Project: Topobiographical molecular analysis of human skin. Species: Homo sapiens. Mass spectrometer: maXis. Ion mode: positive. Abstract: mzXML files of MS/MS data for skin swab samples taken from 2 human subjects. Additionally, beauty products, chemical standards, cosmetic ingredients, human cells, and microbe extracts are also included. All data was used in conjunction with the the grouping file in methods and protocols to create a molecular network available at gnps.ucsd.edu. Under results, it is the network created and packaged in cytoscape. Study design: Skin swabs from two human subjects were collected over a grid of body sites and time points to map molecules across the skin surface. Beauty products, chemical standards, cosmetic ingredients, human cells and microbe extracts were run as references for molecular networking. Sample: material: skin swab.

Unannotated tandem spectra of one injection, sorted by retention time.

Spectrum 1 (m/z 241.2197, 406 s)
95.086 : 14.7
97.065 : 13.8
97.103 : 11.6
107.087 : 17.5
109.101 : 17.2
110.106 : 7.0
111.080 : 12.3
111.118 : 14.3
113.093 : 5.9
115.075 : 13.2
121.101 : 33.8
123.116 : 21.1
125.095 : 17.9
125.132 : 9.3
126.100 : 8.1
129.090 : 8.1
135.117 : 32.6
137.134 : 5.4
139.112 : 38.3
141.131 : 7.0
149.132 : 54.9
150.137 : 6.1
153.127 : 29.9
154.130 : 5.4
157.122 : 7.2
157.160 : 6.8
163.147 : 16.3
164.158 : 6.8
167.144 : 22.2
168.147 : 7.0
171.134 : 6.1
181.159 : 9.1
205.195 : 100.0
206.201 : 17.0
223.204 : 75.0
239.237 : 6.6

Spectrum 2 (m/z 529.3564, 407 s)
155.089 : 15.5
175.105 : 14.3
177.114 : 15.5
183.097 : 13.7
191.105 : 14.3
205.194 : 14.9
221.129 : 14.3
245.148 : 16.1
247.131 : 100.0
259.167 : 16.1
265.147 : 19.9
286.169 : 14.3
287.190 : 22.4
291.209 : 13.7
301.183 : 14.3
305.211 : 28.6
306.210 : 21.1
309.165 : 23.0
327.201 : 18.6
387.242 : 15.5
397.269 : 16.1
398.265 : 29.2
411.291 : 24.8
413.264 : 25.5
414.277 : 18.0
440.289 : 23.0
453.298 : 31.1
454.300 : 14.3
471.304 : 31.7
472.318 : 19.3
509.409 : 26.7
511.335 : 32.9
526.397 : 23.6
526.430 : 56.5
527.334 : 56.5
527.440 : 40.4

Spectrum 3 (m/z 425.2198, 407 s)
100.948 : 7.1
123.012 : 7.1
137.984 : 7.1
141.969 : 7.1
146.116 : 8.9
147.120 : 10.0
151.116 : 9.3
154.055 : 8.9
155.996 : 9.3
177.110 : 7.8
203.180 : 7.5
207.064 : 7.5
208.175 : 8.2
217.194 : 6.0
251.121 : 7.5
269.091 : 7.5
283.180 : 8.2
294.128 : 12.8
295.136 : 6.4
297.173 : 9.6
300.231 : 9.3
300.259 : 7.8
322.308 : 7.5
340.123 : 7.1
341.220 : 7.5
352.185 : 7.8
365.187 : 15.3
370.224 : 4.6
389.257 : 6.8
407.333 : 5.3
423.192 : 7.8
425.214 : 100.0

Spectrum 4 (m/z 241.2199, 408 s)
95.086 : 27.1
97.065 : 14.2
97.101 : 17.8
105.034 : 8.5
107.087 : 21.7
108.091 : 10.3
109.101 : 26.0
111.079 : 23.8
113.061 : 8.2
113.094 : 8.2
115.076 : 22.4
121.102 : 35.2
123.116 : 26.3
125.099 : 46.3
125.129 : 15.7
126.099 : 10.3
129.089 : 11.4
135.117 : 61.6
136.122 : 15.3
139.110 : 27.4
139.148 : 12.8
149.132 : 78.7
150.133 : 8.9
153.095 : 8.2
153.128 : 26.0
154.135 : 25.6
157.159 : 8.9
163.148 : 29.5
164.074 : 9.6
165.156 : 8.5
167.144 : 18.9
181.155 : 10.7
181.198 : 14.6
205.196 : 100.0
206.198 : 10.7
223.208 : 77.2

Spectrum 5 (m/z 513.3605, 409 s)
93.059 : 1.9
99.042 : 3.1
109.101 : 1.8
121.106 : 1.8
128.111 : 1.9
133.089 : 1.6
141.096 : 1.7
150.137 : 2.0
158.089 : 2.0
173.135 : 1.7
177.093 : 13.5
204.187 : 1.8
212.173 : 1.8
221.136 : 1.6
237.221 : 1.7
246.306 : 1.6
261.107 : 3.3
261.150 : 1.6
263.172 : 1.6
303.184 : 1.7
315.224 : 1.8
319.182 : 1.7
351.231 : 1.7
377.189 : 3.7
393.168 : 1.7
393.286 : 2.0
397.273 : 10.0
437.304 : 1.8
453.304 : 1.8
454.298 : 1.7
455.316 : 7.2
495.357 : 2.8
497.352 : 1.8
510.434 : 1.7
511.340 : 7.6
513.355 : 100.0

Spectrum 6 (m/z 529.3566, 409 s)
111.047 : 5.0
113.133 : 5.2
138.979 : 4.4
222.139 : 4.4
247.130 : 15.7
275.199 : 15.9
276.203 : 9.2
291.156 : 6.0
294.233 : 4.4
301.175 : 8.4
313.218 : 9.2
315.185 : 4.4
327.197 : 7.6
328.214 : 8.8
345.250 : 5.2
352.906 : 4.6
369.238 : 4.8
370.238 : 5.8
397.268 : 6.2
411.290 : 9.6
412.282 : 8.0
413.270 : 6.4
439.287 : 7.4
453.296 : 20.9
454.293 : 5.6
455.312 : 7.0
471.310 : 7.4
495.341 : 7.4
509.396 : 8.4
510.413 : 9.8
511.336 : 11.2
512.343 : 7.4
526.427 : 8.6
527.335 : 5.4
527.432 : 11.4
529.349 : 100.0

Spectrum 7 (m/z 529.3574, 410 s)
133.084 : 7.7
163.070 : 3.2
247.132 : 8.6
265.145 : 3.2
275.196 : 8.6
276.198 : 3.8
287.199 : 6.4
291.161 : 3.3
301.178 : 4.8
303.199 : 3.4
309.169 : 3.0
313.213 : 5.9
327.201 : 5.1
329.211 : 3.9
331.229 : 3.6
355.220 : 5.2
369.234 : 3.4
372.254 : 2.9
387.249 : 4.8
397.272 : 19.8
398.280 : 5.5
411.282 : 9.1
412.287 : 4.0
413.270 : 7.0
453.297 : 17.5
454.297 : 9.3
455.306 : 4.3
471.304 : 10.1
509.399 : 5.5
510.409 : 7.1
511.330 : 5.3
511.422 : 3.1
526.431 : 3.9
527.334 : 7.6
527.444 : 3.6
529.350 : 100.0

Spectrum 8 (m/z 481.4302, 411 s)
95.089 : 8.2
107.088 : 8.2
109.101 : 9.0
111.081 : 8.6
112.087 : 9.3
121.101 : 15.3
125.093 : 13.1
135.117 : 10.4
143.108 : 15.7
149.135 : 15.7
168.146 : 9.3
171.134 : 13.1
181.085 : 9.0
200.167 : 9.0
201.021 : 9.0
205.196 : 24.6
206.199 : 13.8
223.206 : 100.0
224.211 : 21.6
241.217 : 91.1
242.218 : 16.0
271.271 : 9.0
278.224 : 8.6
283.175 : 32.1
284.181 : 26.5
305.174 : 15.3
364.291 : 8.6
399.307 : 60.1
400.308 : 29.5
423.344 : 8.6
431.319 : 12.3
445.402 : 10.8
463.415 : 8.6
465.383 : 37.3
466.385 : 19.0
479.332 : 9.0

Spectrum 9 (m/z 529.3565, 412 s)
107.083 : 3.5
119.086 : 3.0
133.085 : 3.1
177.112 : 2.9
221.142 : 3.9
247.126 : 5.3
261.145 : 4.0
275.197 : 3.7
277.140 : 3.4
287.162 : 3.4
287.198 : 3.0
303.182 : 3.6
313.213 : 7.3
315.226 : 3.1
319.683 : 3.0
327.196 : 5.1
369.239 : 5.6
371.255 : 5.4
385.240 : 3.0
387.265 : 3.5
397.271 : 25.5
398.273 : 6.4
411.285 : 8.8
413.266 : 5.3
414.272 : 3.7
439.277 : 3.0
453.300 : 10.4
454.304 : 3.9
471.305 : 7.1
509.404 : 5.6
510.413 : 3.1
511.339 : 6.2
512.332 : 3.3
527.337 : 7.1
527.431 : 3.5
529.349 : 100.0

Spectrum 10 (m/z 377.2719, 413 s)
109.105 : 8.7
119.085 : 5.4
130.994 : 7.0
135.120 : 6.4
150.135 : 6.4
182.108 : 6.7
190.046 : 8.3
195.122 : 5.8
215.181 : 6.1
217.196 : 7.0
221.062 : 6.1
245.134 : 7.4
247.149 : 6.1
259.241 : 10.6
269.195 : 7.4
281.245 : 9.6
282.242 : 8.0
286.183 : 6.1
287.236 : 7.0
291.162 : 6.7
297.136 : 6.1
303.170 : 6.7
330.221 : 7.0
334.253 : 6.1
359.306 : 8.7
374.266 : 8.3
375.268 : 5.4
377.267 : 100.0

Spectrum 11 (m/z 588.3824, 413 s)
116.083 : 52.6
123.041 : 57.9
133.103 : 52.6
150.008 : 63.2
153.129 : 81.6
155.104 : 57.9
177.099 : 52.6
183.118 : 57.9
206.121 : 52.6
207.092 : 100.0
219.136 : 60.5
245.146 : 55.3
255.063 : 57.9
267.165 : 79.0
279.162 : 68.4
304.182 : 60.5
315.182 : 55.3
316.174 : 52.6
317.172 : 55.3
321.239 : 55.3
327.192 : 52.6
329.696 : 68.4
337.106 : 89.5
338.110 : 94.8
356.247 : 68.4
363.077 : 60.5
397.267 : 57.9
415.287 : 57.9
422.240 : 55.3
454.202 : 65.8
475.344 : 55.3
507.356 : 63.2
507.381 : 84.3
508.367 : 57.9
569.356 : 97.4
585.419 : 92.1

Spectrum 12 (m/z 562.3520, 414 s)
101.058 : 6.1
123.045 : 13.8
149.053 : 6.9
177.086 : 7.2
208.101 : 9.1
229.154 : 6.4
230.094 : 6.9
233.154 : 6.4
245.150 : 6.1
247.133 : 8.8
249.116 : 8.8
249.138 : 6.1
252.232 : 6.1
259.127 : 13.0
275.202 : 6.6
285.182 : 12.4
286.189 : 10.2
294.124 : 7.2
303.194 : 10.2
304.191 : 6.9
313.208 : 9.9
329.206 : 100.0
330.213 : 21.0
343.227 : 14.4
365.193 : 6.4
371.213 : 13.8
372.223 : 8.0
386.232 : 13.5
387.252 : 14.9
429.249 : 7.5
443.282 : 9.7
519.369 : 9.4
522.337 : 10.2
559.327 : 7.5
559.381 : 8.0
560.340 : 17.9

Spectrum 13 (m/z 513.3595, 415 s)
99.044 : 1.9
108.088 : 2.3
117.068 : 2.3
123.045 : 2.3
134.105 : 2.2
156.946 : 2.1
177.094 : 2.8
187.157 : 2.3
193.156 : 2.2
207.128 : 1.6
211.132 : 2.2
234.193 : 1.9
245.152 : 2.4
247.130 : 2.0
274.199 : 2.2
287.152 : 2.1
287.185 : 2.3
289.172 : 1.8
303.174 : 2.2
329.194 : 1.9
343.227 : 1.6
368.129 : 2.1
371.252 : 2.8
395.257 : 1.6
397.281 : 1.8
398.292 : 2.4
411.283 : 2.8
439.276 : 1.9
453.177 : 2.1
455.313 : 2.0
456.305 : 1.9
481.321 : 1.7
493.376 : 2.1
501.819 : 2.0
511.343 : 11.5
513.354 : 100.0

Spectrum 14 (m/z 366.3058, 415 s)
109.102 : 48.6
113.968 : 54.3
119.086 : 54.3
123.116 : 54.3
129.056 : 54.3
135.083 : 54.3
137.136 : 74.3
139.075 : 100.0
147.120 : 60.0
149.131 : 60.0
150.135 : 65.7
155.991 : 62.9
161.103 : 60.0
171.101 : 71.4
177.168 : 62.9
191.173 : 45.7
229.154 : 68.6
231.172 : 60.0
253.177 : 48.6
267.167 : 62.9
267.203 : 57.1
275.200 : 54.3
279.159 : 42.9
297.249 : 57.1
309.244 : 57.1
321.157 : 62.9
321.723 : 68.6
322.219 : 60.0
331.265 : 48.6
339.166 : 62.9
350.151 : 54.3
363.301 : 68.6

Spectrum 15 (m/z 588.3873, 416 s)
99.048 : 64.3
101.052 : 50.0
111.078 : 92.9
127.074 : 45.3
132.109 : 57.1
133.080 : 100.0
134.114 : 47.6
137.091 : 47.6
141.089 : 64.3
147.076 : 47.6
151.077 : 50.0
153.124 : 45.3
177.123 : 45.3
205.054 : 50.0
211.042 : 45.3
227.124 : 47.6
247.077 : 50.0
250.077 : 54.8
276.208 : 47.6
277.207 : 50.0
281.203 : 59.5
289.207 : 45.3
297.170 : 45.3
303.193 : 47.6
303.263 : 54.8
307.220 : 61.9
309.219 : 50.0
319.975 : 52.4
340.204 : 45.3
409.352 : 50.0
422.233 : 78.6
507.366 : 47.6
568.475 : 50.0
582.895 : 59.5
586.303 : 50.0
586.393 : 71.4

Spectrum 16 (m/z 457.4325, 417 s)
95.087 : 11.8
103.073 : 7.7
111.083 : 7.7
123.115 : 14.3
137.131 : 10.8
147.113 : 7.7
151.143 : 7.7
153.999 : 7.7
158.933 : 7.3
162.073 : 10.8
193.196 : 12.2
211.205 : 82.9
212.207 : 18.8
223.170 : 9.1
228.114 : 9.1
229.216 : 100.0
230.219 : 22.6
231.220 : 13.9
245.152 : 7.3
247.228 : 16.4
249.181 : 9.8
258.235 : 8.0
271.169 : 7.7
287.095 : 8.0
297.187 : 7.7
307.220 : 7.7
313.208 : 8.0
317.182 : 7.3
335.129 : 8.0
357.236 : 8.4
395.114 : 7.7
415.283 : 7.3
422.342 : 11.2
437.335 : 10.5
439.356 : 9.8
455.312 : 23.0

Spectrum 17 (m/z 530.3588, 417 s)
189.085 : 7.7
217.122 : 7.1
223.130 : 7.3
233.153 : 7.7
261.112 : 9.3
277.139 : 6.8
287.194 : 7.3
301.177 : 25.3
301.214 : 10.9
313.210 : 17.5
319.188 : 7.7
327.197 : 11.8
329.209 : 10.2
343.225 : 8.9
345.201 : 8.4
355.250 : 9.3
371.252 : 10.0
387.250 : 9.3
397.270 : 100.0
398.275 : 30.1
399.278 : 6.1
411.289 : 9.1
413.269 : 13.0
414.261 : 8.2
427.277 : 9.6
439.281 : 10.9
440.283 : 7.7
447.305 : 6.6
453.298 : 8.4
454.304 : 15.7
455.311 : 11.2
471.307 : 15.9
511.336 : 16.2
527.335 : 22.1
528.339 : 8.9
530.352 : 94.1

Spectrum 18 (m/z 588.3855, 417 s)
95.082 : 5.6
97.065 : 5.2
101.060 : 4.9
109.068 : 12.1
114.984 : 5.2
121.065 : 6.1
123.083 : 6.3
131.083 : 5.2
138.990 : 6.7
142.006 : 9.4
145.103 : 5.6
168.961 : 5.2
244.126 : 5.4
267.171 : 7.2
275.215 : 7.0
276.205 : 6.7
280.133 : 7.2
281.245 : 7.0
282.127 : 8.1
285.171 : 8.3
303.181 : 8.3
313.276 : 6.3
371.300 : 9.4
401.215 : 5.4
422.245 : 5.2
481.332 : 5.2
507.374 : 7.4
510.414 : 5.6
528.330 : 7.0
546.357 : 9.0
551.360 : 20.0
567.381 : 6.5
569.378 : 11.5
585.375 : 5.2
585.419 : 6.1
588.378 : 100.0

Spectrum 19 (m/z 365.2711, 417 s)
96.960 : 7.6
113.957 : 6.9
122.990 : 7.6
126.966 : 18.6
127.997 : 6.9
133.992 : 7.6
145.097 : 7.2
147.045 : 6.9
152.019 : 8.2
156.168 : 6.9
163.037 : 8.6
163.072 : 6.9
173.015 : 11.7
174.988 : 7.9
186.014 : 7.6
190.103 : 8.2
195.070 : 7.6
282.144 : 7.2
283.146 : 16.2
285.138 : 37.1
301.135 : 12.0
303.148 : 24.4
304.155 : 12.7
320.160 : 10.3
321.154 : 24.1
322.248 : 10.0
326.158 : 12.7
337.163 : 14.1
339.166 : 30.9
344.168 : 20.6
362.182 : 7.2
362.259 : 16.5
363.208 : 7.6
363.268 : 20.6
363.338 : 7.6
365.270 : 100.0

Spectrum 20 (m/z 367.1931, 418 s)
98.110 : 7.1
110.972 : 10.2
129.992 : 7.4
131.001 : 12.6
140.985 : 20.3
141.019 : 8.9
145.003 : 6.8
150.985 : 8.0
158.994 : 6.8
173.010 : 17.5
174.992 : 12.9
198.995 : 7.4
201.001 : 7.7
241.074 : 9.8
267.902 : 7.1
283.132 : 11.7
285.137 : 28.6
297.173 : 7.1
300.941 : 8.3
303.146 : 44.3
304.151 : 10.8
305.147 : 19.4
319.162 : 10.2
321.158 : 35.4
323.151 : 11.1
324.162 : 11.7
329.165 : 7.1
337.173 : 8.3
339.167 : 30.8
341.164 : 19.4
344.170 : 11.1
346.169 : 9.5
364.284 : 39.4
365.135 : 100.0
365.213 : 9.2
365.268 : 58.2

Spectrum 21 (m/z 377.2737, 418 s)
95.089 : 15.1
103.051 : 18.7
105.068 : 11.4
120.083 : 87.4
125.098 : 11.4
137.136 : 13.9
150.062 : 11.4
166.085 : 100.0
167.087 : 25.9
169.039 : 13.3
171.144 : 11.4
175.081 : 15.7
185.117 : 12.6
205.203 : 13.3
215.029 : 15.1
249.203 : 17.5
250.090 : 15.7
251.180 : 15.7
273.140 : 13.3
282.278 : 11.4
305.216 : 13.3
328.228 : 12.0
336.175 : 13.9
336.247 : 16.9
353.165 : 11.4
374.269 : 12.0
374.294 : 10.8
375.220 : 7.8
375.257 : 13.3
375.289 : 22.3

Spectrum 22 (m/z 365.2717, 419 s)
95.082 : 31.1
107.071 : 39.3
125.120 : 31.1
125.987 : 34.4
128.991 : 41.0
140.995 : 42.6
152.969 : 42.6
154.090 : 36.1
155.071 : 32.8
170.993 : 34.4
177.007 : 63.9
183.070 : 31.1
187.026 : 37.7
237.175 : 37.7
249.172 : 42.6
251.049 : 34.4
273.078 : 31.1
283.134 : 36.1
285.135 : 59.0
285.188 : 42.6
300.169 : 31.1
303.141 : 62.3
303.180 : 31.1
313.250 : 37.7
319.165 : 42.6
321.159 : 72.1
322.162 : 32.8
324.006 : 34.4
324.271 : 32.8
337.176 : 34.4
339.167 : 100.0
344.172 : 77.1
348.256 : 36.1
362.210 : 34.4
362.267 : 44.3
363.259 : 36.1

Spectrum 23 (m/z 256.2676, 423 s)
92.059 : 29.7
100.076 : 31.3
102.058 : 29.7
109.095 : 32.8
122.101 : 29.7
143.109 : 37.5
149.137 : 31.3
151.140 : 26.6
153.124 : 46.9
164.148 : 37.5
197.085 : 31.3
206.124 : 37.5
215.070 : 31.3
215.199 : 32.8
219.213 : 100.0
224.207 : 31.3
237.043 : 40.6
237.221 : 43.8
239.095 : 34.4
249.964 : 31.3

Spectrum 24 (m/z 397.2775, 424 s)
145.046 : 8.2
171.118 : 8.8
193.122 : 11.8
199.061 : 8.2
203.186 : 5.9
222.116 : 7.2
230.058 : 6.5
296.294 : 7.5
303.176 : 8.5
308.141 : 6.5
331.172 : 4.2
377.328 : 7.8
380.306 : 5.9
381.311 : 9.5
387.218 : 6.2
397.272 : 100.0

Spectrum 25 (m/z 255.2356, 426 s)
93.069 : 19.2
95.086 : 17.8
97.066 : 25.7
97.101 : 26.7
107.085 : 29.1
109.101 : 25.7
111.080 : 21.2
111.118 : 27.1
113.098 : 13.4
121.100 : 40.1
123.117 : 29.1
125.096 : 29.8
129.093 : 13.0
135.117 : 63.0
136.122 : 12.3
139.113 : 49.0
139.150 : 22.3
141.127 : 11.6
149.132 : 53.1
150.136 : 14.0
151.148 : 19.5
153.126 : 54.1
157.124 : 20.2
163.148 : 46.2
167.143 : 24.7
168.148 : 20.2
177.162 : 19.2
181.159 : 39.0
185.163 : 14.0
195.174 : 38.4
195.210 : 13.0
196.176 : 12.3
219.210 : 100.0
220.213 : 26.0
237.222 : 64.7
238.226 : 18.8

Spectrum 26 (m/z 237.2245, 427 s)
95.085 : 12.4
97.066 : 6.4
97.094 : 8.2
101.092 : 6.1
103.057 : 7.9
107.087 : 5.5
109.100 : 12.4
110.111 : 7.3
111.080 : 18.2
111.115 : 14.6
113.093 : 6.1
116.113 : 5.8
121.102 : 26.0
123.118 : 21.2
135.117 : 14.2
137.132 : 13.0
141.128 : 7.9
149.132 : 18.2
151.150 : 6.7
153.087 : 5.8
155.146 : 5.5
162.994 : 6.4
163.146 : 12.1
164.154 : 7.3
167.178 : 7.3
174.125 : 5.8
177.164 : 5.8
178.172 : 6.1
192.982 : 6.7
203.129 : 7.6
217.066 : 5.8
217.087 : 6.1
219.211 : 30.3
220.213 : 11.2
230.061 : 6.1
237.221 : 100.0

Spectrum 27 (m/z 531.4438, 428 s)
143.087 : 4.2
151.113 : 3.8
181.021 : 4.2
193.081 : 3.8
203.109 : 4.2
207.096 : 6.4
217.116 : 5.9
237.225 : 4.5
246.157 : 6.0
255.233 : 4.7
265.138 : 9.9
277.215 : 100.0
278.217 : 27.1
279.216 : 4.3
287.198 : 7.9
301.178 : 5.2
306.182 : 4.0
311.196 : 5.5
313.212 : 7.4
319.198 : 4.0
327.231 : 5.5
329.197 : 4.3
331.223 : 5.7
340.222 : 4.0
355.257 : 5.7
371.254 : 4.3
372.254 : 4.5
376.704 : 4.3
387.249 : 5.2
397.274 : 8.9
405.268 : 5.2
411.287 : 6.9
415.277 : 4.0
455.304 : 5.3
471.305 : 5.2
529.350 : 57.5

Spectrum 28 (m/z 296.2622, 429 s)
99.082 : 7.0
101.056 : 8.6
107.088 : 10.2
111.079 : 9.9
111.117 : 8.0
113.095 : 8.3
119.084 : 7.0
121.100 : 28.7
122.105 : 6.7
125.098 : 20.4
135.116 : 16.2
137.136 : 15.0
139.109 : 12.4
139.145 : 8.3
143.106 : 8.0
149.132 : 27.7
153.128 : 37.9
155.136 : 8.6
163.148 : 21.0
164.151 : 7.3
167.142 : 12.4
171.125 : 6.7
171.143 : 10.8
177.162 : 11.5
181.159 : 17.8
195.213 : 10.2
205.197 : 7.0
219.210 : 100.0
220.211 : 24.8
233.193 : 7.0
233.229 : 7.6
237.222 : 70.1
238.227 : 15.6
255.230 : 36.9
261.218 : 8.9
275.258 : 7.0

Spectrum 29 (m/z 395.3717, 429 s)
97.101 : 9.8
111.120 : 9.4
131.086 : 8.6
133.102 : 13.7
142.116 : 8.2
144.090 : 8.2
145.101 : 14.8
151.145 : 10.2
159.116 : 14.8
161.131 : 11.7
162.129 : 8.2
165.972 : 7.8
173.137 : 7.8
175.110 : 7.8
180.179 : 7.8
183.100 : 7.8
199.142 : 9.0
200.159 : 7.8
202.993 : 8.2
210.035 : 8.2
221.976 : 7.8
230.197 : 7.8
233.223 : 10.5
247.243 : 7.8
258.232 : 7.8
263.185 : 11.3
275.284 : 7.8
286.260 : 9.4
297.252 : 12.9
301.287 : 10.2
308.141 : 12.5
311.149 : 15.2
318.174 : 9.0
327.301 : 10.2
379.265 : 8.2
395.367 : 100.0

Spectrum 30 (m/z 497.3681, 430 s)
92.055 : 20.2
105.034 : 19.2
109.102 : 17.3
130.944 : 18.3
137.136 : 21.2
186.016 : 19.2
193.142 : 18.3
196.179 : 18.3
219.215 : 16.3
221.157 : 24.0
237.220 : 78.8
238.224 : 19.2
243.230 : 22.1
255.229 : 19.2
260.970 : 20.2
267.167 : 18.3
272.149 : 19.2
283.177 : 21.2
299.250 : 19.2
311.178 : 19.2
320.135 : 23.1
385.214 : 22.1
400.125 : 21.2
451.362 : 42.3
452.348 : 20.2
457.332 : 26.9
460.814 : 20.2
479.358 : 26.9
479.397 : 18.3
480.339 : 24.0
494.329 : 16.3
494.391 : 22.1
495.347 : 100.0
495.856 : 20.2
